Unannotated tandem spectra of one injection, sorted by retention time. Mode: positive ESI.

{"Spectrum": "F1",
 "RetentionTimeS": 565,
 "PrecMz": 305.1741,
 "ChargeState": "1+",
 "moz": [119.0856, 167.0704, 171.1170, 173.1324, 185.1325, 197.0808, 213.1276, 231.1017, 245.1537, 246.1254, 247.1328, 273.1483, 287.1638, 305.1743],
 "RelativeIntensity": [168, 155, 124, 148, 113, 332, 133, 192, 149, 293, 112, 140, 130, 1000]}

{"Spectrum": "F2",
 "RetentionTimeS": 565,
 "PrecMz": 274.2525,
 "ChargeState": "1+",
 "moz": [81.0700, 93.0699, 95.0856, 105.0699, 107.0856, 109.1013, 119.0856, 133.1014, 138.1279, 145.1015, 147.1170, 164.1436, 256.2635, 274.2527],
 "RelativeIntensity": [328, 187, 304, 273, 225, 227, 271, 165, 209, 137, 163, 476, 134, 1000]}

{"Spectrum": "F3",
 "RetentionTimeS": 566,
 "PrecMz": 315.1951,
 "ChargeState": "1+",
 "moz": [93.0700, 95.0855, 119.0856, 159.1172, 171.1172, 199.1116, 209.1332, 241.1226, 255.1385, 269.1533, 269.1904, 297.1477, 297.1846, 315.1953],
 "RelativeIntensity": [71, 93, 96, 74, 72, 81, 89, 83, 98, 105, 110, 102, 280, 1000]}

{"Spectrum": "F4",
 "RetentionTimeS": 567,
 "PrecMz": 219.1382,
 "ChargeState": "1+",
 "moz": [131.0856, 151.0757, 159.0811, 159.1170, 172.0883, 177.0912, 187.1119, 188.1197, 189.0912, 190.0990, 191.1068, 191.1431, 204.1147, 219.1383],
 "RelativeIntensity": [22, 32, 23, 127, 27, 122, 103, 36, 41, 79, 28, 58, 130, 1000]}

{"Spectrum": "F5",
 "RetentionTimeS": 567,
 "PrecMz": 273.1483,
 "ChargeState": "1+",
 "moz": [119.0856, 133.1013, 143.0857, 154.0624, 157.1012, 167.0708, 171.1170, 173.1327, 185.1323, 195.1170, 199.1128, 213.1275, 241.1223, 273.1483],
 "RelativeIntensity": [132, 66, 74, 70, 144, 97, 108, 82, 98, 88, 72, 185, 90, 1000]}

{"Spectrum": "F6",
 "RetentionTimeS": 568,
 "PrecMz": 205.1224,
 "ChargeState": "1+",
 "moz": [105.0700, 113.9636, 117.0699, 119.0856, 131.0857, 132.0934, 133.1011, 144.0936, 149.0963, 159.1170, 161.1326, 177.1274, 187.1119, 205.1225],
 "RelativeIntensity": [76, 65, 64, 100, 529, 58, 55, 85, 107, 1000, 84, 90, 96, 994]}

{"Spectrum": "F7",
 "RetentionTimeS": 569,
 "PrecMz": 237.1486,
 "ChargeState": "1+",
 "moz": [105.0700, 119.0856, 121.1011, 131.0857, 133.1012, 135.1168, 159.1171, 161.1327, 177.1276, 187.1117, 191.1433, 205.1225, 219.1383, 237.1477],
 "RelativeIntensity": [103, 220, 147, 194, 186, 118, 854, 1000, 159, 180, 219, 887, 771, 207]}

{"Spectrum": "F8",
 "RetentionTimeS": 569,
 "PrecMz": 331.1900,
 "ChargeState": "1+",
 "moz": [93.0698, 107.0856, 119.0857, 133.1013, 149.0964, 171.1176, 185.1333, 197.1329, 211.1124, 211.1483, 271.1697, 285.1844, 313.1796, 331.1894],
 "RelativeIntensity": [122, 137, 132, 121, 125, 159, 184, 133, 152, 123, 183, 208, 294, 1000]}

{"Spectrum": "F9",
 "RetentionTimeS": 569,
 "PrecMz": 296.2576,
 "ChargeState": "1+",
 "moz": [79.0544, 80.0497, 81.0701, 82.0652, 86.0602, 93.0699, 95.0856, 107.0856, 109.1014, 121.1011, 123.1167, 248.2378, 260.2375, 278.2477],
 "RelativeIntensity": [151, 102, 263, 150, 211, 141, 205, 182, 175, 218, 113, 102, 92, 1000]}

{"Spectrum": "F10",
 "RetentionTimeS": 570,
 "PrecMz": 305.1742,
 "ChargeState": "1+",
 "moz": [115.0392, 119.0859, 121.1013, 133.1014, 137.0963, 145.1011, 171.1171, 185.1324, 227.1436, 245.1532, 259.1703, 273.1485, 287.1651, 305.1753],
 "RelativeIntensity": [129, 105, 91, 88, 290, 88, 155, 94, 85, 114, 83, 90, 108, 1000]}

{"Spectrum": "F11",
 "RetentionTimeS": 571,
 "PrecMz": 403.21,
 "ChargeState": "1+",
 "moz": [95.0857, 105.0700, 119.0858, 131.0852, 145.1015, 157.1017, 161.0970, 171.1166, 255.1377, 283.1330, 325.1798, 371.1879, 385.2001, 403.2113],
 "RelativeIntensity": [211, 174, 174, 100, 102, 165, 97, 96, 98, 100, 147, 97, 166, 1000]}

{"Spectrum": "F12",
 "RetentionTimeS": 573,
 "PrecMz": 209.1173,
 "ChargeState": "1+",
 "moz": [93.0700, 107.0856, 121.1013, 145.1012, 149.0962, 162.0676, 163.1119, 191.1068, 209.1175],
 "RelativeIntensity": [25, 35, 26, 24, 24, 35, 45, 1000, 132]}

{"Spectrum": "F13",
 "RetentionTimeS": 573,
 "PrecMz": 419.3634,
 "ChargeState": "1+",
 "moz": [81.0701, 105.0700, 107.0855, 117.0699, 121.1012, 131.0858, 143.0859, 145.1017, 157.1013, 159.1171, 355.2963, 367.3016, 384.3263, 401.3527],
 "RelativeIntensity": [116, 838, 83, 280, 103, 404, 117, 150, 100, 97, 144, 89, 1000, 295]}

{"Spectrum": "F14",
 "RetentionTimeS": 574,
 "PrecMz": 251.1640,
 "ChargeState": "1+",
 "moz": [105.0698, 119.0854, 131.0857, 145.1013, 173.1326, 191.1432, 219.1383, 251.1627],
 "RelativeIntensity": [22, 27, 75, 101, 457, 94, 1000, 88]}

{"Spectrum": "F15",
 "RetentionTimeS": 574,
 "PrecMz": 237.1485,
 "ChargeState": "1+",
 "moz": [79.0545, 81.0701, 111.0805, 121.1013, 123.0805, 139.0755, 141.0910, 159.1171, 167.0704, 168.0783, 169.0860, 181.0861, 205.1226, 237.1487],
 "RelativeIntensity": [54, 33, 259, 30, 41, 1000, 34, 49, 699, 181, 145, 84, 32, 488]}

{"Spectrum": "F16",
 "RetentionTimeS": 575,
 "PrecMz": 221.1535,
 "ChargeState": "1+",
 "moz": [105.0700, 119.0857, 121.1013, 133.1013, 135.1169, 145.1017, 151.0755, 161.0968, 161.1327, 165.0910, 175.1480, 179.1435, 203.1428, 221.1539],
 "RelativeIntensity": [32, 55, 27, 118, 23, 26, 67, 28, 313, 25, 34, 31, 28, 1000]}

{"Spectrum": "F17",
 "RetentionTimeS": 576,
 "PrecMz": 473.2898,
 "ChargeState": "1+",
 "moz": [111.0805, 139.0755, 167.0705, 168.0784, 169.0861, 181.0861, 237.1488],
 "RelativeIntensity": [56, 314, 395, 37, 79, 36, 1000]}

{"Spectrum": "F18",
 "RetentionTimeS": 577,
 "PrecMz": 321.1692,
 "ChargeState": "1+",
 "moz": [83.0495, 107.0856, 119.0858, 133.1013, 145.1014, 161.0963, 201.1276, 215.1434, 229.1223, 243.1384, 261.1490, 303.1585, 303.1949, 321.1688],
 "RelativeIntensity": [274, 260, 377, 438, 315, 264, 287, 300, 305, 333, 275, 609, 364, 1000]}

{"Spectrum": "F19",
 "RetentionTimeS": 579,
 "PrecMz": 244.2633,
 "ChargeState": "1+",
 "moz": [83.0857, 97.1013, 111.1168, 226.2532, 244.2635],
 "RelativeIntensity": [106, 83, 24, 1000, 126]}

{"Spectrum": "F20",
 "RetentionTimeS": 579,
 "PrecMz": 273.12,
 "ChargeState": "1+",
 "moz": [111.0805, 139.0754, 159.1169, 167.0704, 168.0781, 169.0860, 181.0861, 237.1487],
 "RelativeIntensity": [86, 429, 22, 495, 42, 89, 49, 1000]}

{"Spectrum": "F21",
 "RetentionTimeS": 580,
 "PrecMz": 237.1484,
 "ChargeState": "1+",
 "moz": [79.0544, 81.0701, 111.0806, 121.1015, 123.0804, 139.0755, 141.0912, 149.0961, 159.1170, 167.0705, 168.0782, 169.0860, 181.0860, 237.1487],
 "RelativeIntensity": [48, 37, 241, 36, 47, 1000, 35, 36, 54, 876, 161, 172, 97, 719]}

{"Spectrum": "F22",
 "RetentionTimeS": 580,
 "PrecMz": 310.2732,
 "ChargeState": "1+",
 "moz": [81.0701, 86.0602, 93.0699, 95.0856, 105.0700, 107.0855, 109.1013, 119.0858, 123.1170, 131.0859, 135.1166, 145.1014, 274.2519, 292.2635],
 "RelativeIntensity": [1000, 500, 156, 462, 127, 155, 235, 136, 129, 132, 131, 144, 132, 535]}

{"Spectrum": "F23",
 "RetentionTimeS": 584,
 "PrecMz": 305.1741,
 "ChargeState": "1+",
 "moz": [109.0649, 119.0857, 135.0805, 137.0962, 157.1015, 167.0710, 171.1176, 173.1329, 189.1276, 197.0809, 245.1536, 273.1488, 287.1647, 305.1754],
 "RelativeIntensity": [144, 113, 189, 234, 111, 108, 105, 141, 102, 182, 151, 102, 132, 1000]}

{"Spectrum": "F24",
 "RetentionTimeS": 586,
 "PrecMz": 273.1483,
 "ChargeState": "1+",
 "moz": [119.0856, 133.1012, 139.0755, 143.0856, 157.1013, 167.0704, 171.1169, 185.1326, 195.1169, 198.1040, 213.1275, 226.0991, 237.1483, 273.1485],
 "RelativeIntensity": [133, 43, 57, 63, 78, 1000, 59, 67, 67, 39, 82, 48, 85, 170]}

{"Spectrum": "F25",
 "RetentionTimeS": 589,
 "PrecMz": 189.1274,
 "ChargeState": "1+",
 "moz": [105.0699, 119.0856, 130.0777, 133.1014, 143.0856, 145.1012, 147.0806, 147.1168, 156.0936, 159.1171, 161.1326, 171.1170, 174.1041, 189.1275],
 "RelativeIntensity": [33, 50, 24, 55, 77, 132, 55, 54, 302, 190, 28, 758, 42, 1000]}

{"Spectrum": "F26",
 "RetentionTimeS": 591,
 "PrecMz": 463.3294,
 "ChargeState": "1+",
 "moz": [81.0701, 95.0856, 107.0855, 109.1014, 157.1013, 338.3052, 427.1652],
 "RelativeIntensity": [22, 45, 21, 26, 26, 1000, 21]}

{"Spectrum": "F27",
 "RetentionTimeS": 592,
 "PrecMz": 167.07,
 "moz": [79.0545, 84.9598, 95.0494, 102.9703, 107.0491, 107.0857, 120.9809, 121.1011, 125.9863, 135.0443, 139.0754, 143.9970, 167.0704],
 "RelativeIntensity": [73, 1000, 35, 281, 47, 34, 217, 25, 32, 51, 31, 80, 891]}

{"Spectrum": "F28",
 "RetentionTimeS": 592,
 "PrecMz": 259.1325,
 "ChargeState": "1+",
 "moz": [83.0130, 105.0700, 107.0857, 119.0856, 125.0234, 133.1013, 135.1171, 153.0548, 157.1009, 161.0960, 171.1168, 185.1325, 213.1283, 259.1330],
 "RelativeIntensity": [250, 248, 356, 669, 1000, 244, 238, 509, 252, 216, 270, 222, 304, 965]}

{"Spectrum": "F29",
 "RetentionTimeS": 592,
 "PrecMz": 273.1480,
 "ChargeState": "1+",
 "moz": [119.0857, 133.1015, 139.0754, 143.0857, 157.1013, 167.0704, 171.1168, 185.1312, 199.1117, 213.1277, 215.1434, 237.1484, 255.1740, 273.1485],
 "RelativeIntensity": [196, 110, 277, 107, 161, 1000, 177, 124, 113, 173, 170, 562, 162, 450]}

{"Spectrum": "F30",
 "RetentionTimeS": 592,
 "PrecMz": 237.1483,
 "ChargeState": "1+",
 "moz": [107.0856, 111.0806, 121.1013, 135.1168, 139.0755, 159.1171, 167.0705, 168.0786, 169.0862, 177.1276, 181.0863, 205.1219, 219.1386, 237.1486],
 "RelativeIntensity": [81, 220, 94, 68, 838, 89, 654, 116, 147, 84, 91, 71, 129, 1000]}

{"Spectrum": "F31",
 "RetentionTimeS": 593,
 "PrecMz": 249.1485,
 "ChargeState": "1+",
 "moz": [105.0698, 107.0857, 119.0857, 133.1013, 147.0804, 147.1170, 161.1327, 171.1170, 174.1040, 189.1276, 205.0860, 213.1645, 231.1740, 249.1486],
 "RelativeIntensity": [49, 39, 131, 147, 36, 42, 318, 54, 43, 135, 41, 42, 34, 1000]}

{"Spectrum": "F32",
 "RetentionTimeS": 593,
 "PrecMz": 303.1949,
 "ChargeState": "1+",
 "moz": [81.0702, 95.0858, 107.0856, 123.0805, 133.1012, 151.0755, 161.0965, 173.1328, 189.1274, 207.1373, 243.1382, 257.1902, 285.1846, 303.1949],
 "RelativeIntensity": [102, 129, 108, 109, 106, 156, 122, 179, 109, 134, 111, 90, 169, 1000]}

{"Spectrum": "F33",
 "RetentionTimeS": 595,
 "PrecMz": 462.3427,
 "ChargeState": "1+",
 "moz": [86.0966, 104.1071, 132.1020, 462.3428],
 "RelativeIntensity": [32, 903, 193, 1000]}

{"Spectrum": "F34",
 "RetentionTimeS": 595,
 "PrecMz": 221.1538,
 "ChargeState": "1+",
 "moz": [105.0701, 109.1011, 119.0857, 133.1015, 147.0808, 147.1167, 161.0970, 161.1326, 171.1169, 175.1116, 189.1276, 203.1065, 203.1429, 221.1539],
 "RelativeIntensity": [66, 75, 65, 58, 54, 54, 65, 121, 51, 34, 174, 41, 62, 1000]}

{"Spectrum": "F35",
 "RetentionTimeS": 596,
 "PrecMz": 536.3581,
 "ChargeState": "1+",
 "moz": [86.0965, 104.1071, 132.1019, 536.3589],
 "RelativeIntensity": [54, 1000, 179, 821]}

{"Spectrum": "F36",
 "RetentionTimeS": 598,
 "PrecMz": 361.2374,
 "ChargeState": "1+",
 "moz": [105.0699, 119.0858, 121.1013, 133.1016, 145.1012, 159.1170, 161.1327, 167.0706, 171.1170, 175.1487, 182.0937, 329.1730, 343.2279, 361.2387],
 "RelativeIntensity": [151, 262, 120, 142, 110, 110, 1000, 115, 105, 115, 302, 138, 200, 308]}

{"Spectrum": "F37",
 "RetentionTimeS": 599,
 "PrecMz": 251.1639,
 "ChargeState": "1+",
 "moz": [111.0802, 119.0857, 121.1013, 139.0755, 167.0705, 168.0786, 169.0861, 173.1331, 181.0860, 191.1430, 205.1594, 219.1382, 233.1529, 251.1639],
 "RelativeIntensity": [197, 104, 170, 806, 687, 142, 137, 186, 166, 163, 106, 155, 226, 1000]}

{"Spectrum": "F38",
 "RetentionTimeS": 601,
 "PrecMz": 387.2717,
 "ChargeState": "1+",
 "moz": [93.0699, 107.0858, 109.0649, 119.0854, 133.1014, 159.1164, 171.1169, 253.1584, 309.1839, 327.1612, 341.2112, 355.1535, 369.2067, 387.2718],
 "RelativeIntensity": [26, 44, 51, 49, 43, 27, 23, 25, 55, 35, 38, 23, 42, 1000]}

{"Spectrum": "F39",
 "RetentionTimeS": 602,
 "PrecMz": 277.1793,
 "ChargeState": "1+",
 "moz": [81.0701, 89.0598, 107.0856, 119.0856, 145.1014, 147.0442, 157.1013, 165.0548, 199.1486, 203.1068, 221.1176, 245.1534, 259.1696, 277.1826],
 "RelativeIntensity": [35, 35, 42, 33, 32, 705, 36, 1000, 49, 209, 472, 47, 63, 105]}

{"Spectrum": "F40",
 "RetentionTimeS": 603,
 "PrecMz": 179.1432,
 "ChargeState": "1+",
 "moz": [95.0856, 105.0700, 107.0856, 109.0648, 119.0858, 121.1012, 123.0807, 123.1167, 128.9506, 133.1010, 137.0960, 146.9615, 155.9746, 179.1429],
 "RelativeIntensity": [43, 39, 64, 87, 91, 167, 142, 72, 45, 56, 61, 54, 61, 1000]}

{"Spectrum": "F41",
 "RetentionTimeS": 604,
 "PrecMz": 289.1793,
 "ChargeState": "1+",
 "moz": [95.0858, 119.0856, 133.1008, 147.1169, 169.1017, 173.1327, 201.1269, 211.1480, 215.1437, 229.1582, 239.1436, 257.1534, 271.1686, 289.1798],
 "RelativeIntensity": [121, 319, 137, 413, 90, 195, 207, 452, 112, 175, 195, 178, 212, 1000]}

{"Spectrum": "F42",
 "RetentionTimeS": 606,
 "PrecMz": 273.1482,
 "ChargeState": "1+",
 "moz": [91.0543, 119.0856, 133.1013, 143.0857, 157.1014, 167.0705, 171.1169, 173.1326, 185.1326, 195.1170, 213.1273, 226.0991, 241.1224, 273.1484],
 "RelativeIntensity": [129, 436, 125, 219, 286, 1000, 241, 128, 211, 247, 356, 173, 181, 867]}

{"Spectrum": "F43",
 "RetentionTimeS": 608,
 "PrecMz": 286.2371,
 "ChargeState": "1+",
 "moz": [128.1071, 156.1021, 174.1127, 286.2407],
 "RelativeIntensity": [453, 1000, 157, 43]}

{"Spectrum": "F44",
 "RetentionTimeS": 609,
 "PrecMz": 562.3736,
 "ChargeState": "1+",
 "moz": [86.0966, 104.1071, 132.1021, 562.3747],
 "RelativeIntensity": [40, 1000, 193, 788]}

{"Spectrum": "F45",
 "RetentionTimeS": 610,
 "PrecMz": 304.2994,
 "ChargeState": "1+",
 "moz": [80.0498, 91.0543, 212.2375, 304.2995],
 "RelativeIntensity": [21, 403, 243, 1000]}

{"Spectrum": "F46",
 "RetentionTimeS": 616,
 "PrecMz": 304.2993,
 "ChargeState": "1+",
 "moz": [80.0498, 91.0543, 212.2375, 304.2995],
 "RelativeIntensity": [23, 337, 189, 1000]}

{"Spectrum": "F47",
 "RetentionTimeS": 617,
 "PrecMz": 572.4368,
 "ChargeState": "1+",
 "moz": [85.1014, 87.0442, 89.0598, 93.1221, 104.1071, 133.0861, 177.1126, 184.0730, 221.1383, 301.9012, 336.8746, 415.2568, 447.3460, 555.4120],
 "RelativeIntensity": [189, 45, 1000, 33, 48, 770, 275, 166, 43, 32, 32, 58, 60, 68]}

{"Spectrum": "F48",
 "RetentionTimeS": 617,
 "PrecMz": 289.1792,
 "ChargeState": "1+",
 "moz": [105.0699, 107.0857, 119.0856, 121.1013, 159.1172, 169.0862, 173.1329, 187.1117, 213.1273, 229.1591, 257.1536, 261.1848, 271.1698, 289.1799],
 "RelativeIntensity": [104, 87, 93, 369, 82, 135, 89, 74, 83, 149, 101, 74, 74, 1000]}

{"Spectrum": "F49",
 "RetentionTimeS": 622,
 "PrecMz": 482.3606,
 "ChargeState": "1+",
 "moz": [86.0966, 104.1071, 125.0000, 184.0735, 482.3608],
 "RelativeIntensity": [101, 1000, 60, 134, 180]}

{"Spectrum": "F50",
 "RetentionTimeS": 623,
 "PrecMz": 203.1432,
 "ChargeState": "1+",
 "moz": [111.9682, 119.0856, 133.1013, 143.0857, 145.1013, 155.0849, 156.0933, 157.1014, 159.1172, 161.0962, 161.1324, 170.1091, 185.1326, 203.1432],
 "RelativeIntensity": [6, 27, 7, 10, 9, 7, 9, 58, 12, 11, 24, 118, 296, 1000]}

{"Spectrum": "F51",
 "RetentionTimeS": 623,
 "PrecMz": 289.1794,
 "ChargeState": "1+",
 "moz": [105.0700, 107.0856, 119.0856, 121.1013, 145.1012, 159.1171, 168.0787, 173.1326, 187.1119, 201.1639, 229.1588, 245.1174, 247.1328, 289.1796],
 "RelativeIntensity": [77, 69, 138, 138, 90, 151, 55, 140, 61, 161, 102, 62, 115, 1000]}

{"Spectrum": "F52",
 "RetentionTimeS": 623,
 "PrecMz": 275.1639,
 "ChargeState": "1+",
 "moz": [105.0699, 119.0856, 121.1012, 133.1011, 145.1013, 154.0627, 159.1170, 173.0963, 173.1326, 187.1483, 215.1433, 233.1174, 243.1380, 275.1641],
 "RelativeIntensity": [132, 322, 240, 101, 170, 112, 143, 110, 167, 150, 187, 185, 97, 1000]}

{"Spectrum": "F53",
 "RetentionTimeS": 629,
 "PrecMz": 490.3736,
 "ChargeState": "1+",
 "moz": [86.0965, 104.1070, 132.1019, 490.3739],
 "RelativeIntensity": [35, 1000, 201, 931]}

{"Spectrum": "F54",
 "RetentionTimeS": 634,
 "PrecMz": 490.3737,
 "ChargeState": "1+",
 "moz": [86.0967, 104.1070, 132.1020, 426.1407, 490.3738],
 "RelativeIntensity": [39, 975, 215, 28, 1000]}

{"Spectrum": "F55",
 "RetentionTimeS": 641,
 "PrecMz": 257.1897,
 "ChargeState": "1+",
 "moz": [95.0856, 105.0699, 123.0805, 131.0856, 133.1012, 135.1168, 145.1013, 159.1169, 161.1326, 171.1169, 173.1326, 201.1274, 215.1796, 257.1900],
 "RelativeIntensity": [174, 172, 224, 510, 326, 459, 356, 144, 246, 184, 1000, 176, 249, 531]}

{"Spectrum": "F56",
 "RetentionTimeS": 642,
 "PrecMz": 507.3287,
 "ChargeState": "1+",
 "moz": [81.0704, 83.0859, 93.0700, 95.0858, 109.1013, 155.0684, 171.0633, 176.9930, 195.0030, 313.2727, 381.1900, 421.2209, 484.5265, 507.3311],
 "RelativeIntensity": [22, 10, 8, 11, 15, 8, 14, 10, 362, 101, 12, 24, 7, 1000]}

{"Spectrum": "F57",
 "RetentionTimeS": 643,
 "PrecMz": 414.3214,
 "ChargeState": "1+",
 "moz": [85.1013, 89.0599, 93.0701, 95.0495, 121.0649, 133.0860, 165.0913, 177.1121, 183.1017, 209.1171, 271.1243, 271.1539, 291.2315, 397.2946],
 "RelativeIntensity": [212, 492, 101, 29, 624, 260, 431, 82, 31, 115, 34, 1000, 78, 81]}

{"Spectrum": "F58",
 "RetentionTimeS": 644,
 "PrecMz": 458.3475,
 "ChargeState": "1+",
 "moz": [85.1014, 89.0599, 93.0700, 121.0649, 121.1020, 133.0860, 147.0806, 165.0912, 209.1171, 222.0417, 247.2063, 291.2317, 315.1803, 441.3203],
 "RelativeIntensity": [241, 935, 79, 813, 60, 932, 79, 701, 245, 75, 107, 291, 1000, 278]}

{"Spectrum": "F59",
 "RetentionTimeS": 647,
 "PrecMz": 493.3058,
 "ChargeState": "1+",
 "moz": [81.0698, 83.0494, 83.0862, 84.0103, 105.0700, 121.1009, 123.0808, 162.8081, 165.0916, 213.1266, 425.2160, 457.2651, 457.3293, 493.3095],
 "RelativeIntensity": [40, 27, 37, 29, 36, 37, 38, 28, 32, 32, 154, 79, 1000, 772]}

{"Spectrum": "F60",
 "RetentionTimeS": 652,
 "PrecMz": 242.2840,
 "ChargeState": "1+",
 "moz": [85.1014, 88.0757, 102.0915, 177.9803, 242.2843],
 "RelativeIntensity": [128, 6, 8, 7, 1000]}

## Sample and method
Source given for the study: environmental samples
Instrument: Q Exactive
This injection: method: C18 reverse phase, positive ESI, Q Exactive; material: seawater dissolved organic matter; extract: PPL solid-phase extraction, methanol elution
Dataset: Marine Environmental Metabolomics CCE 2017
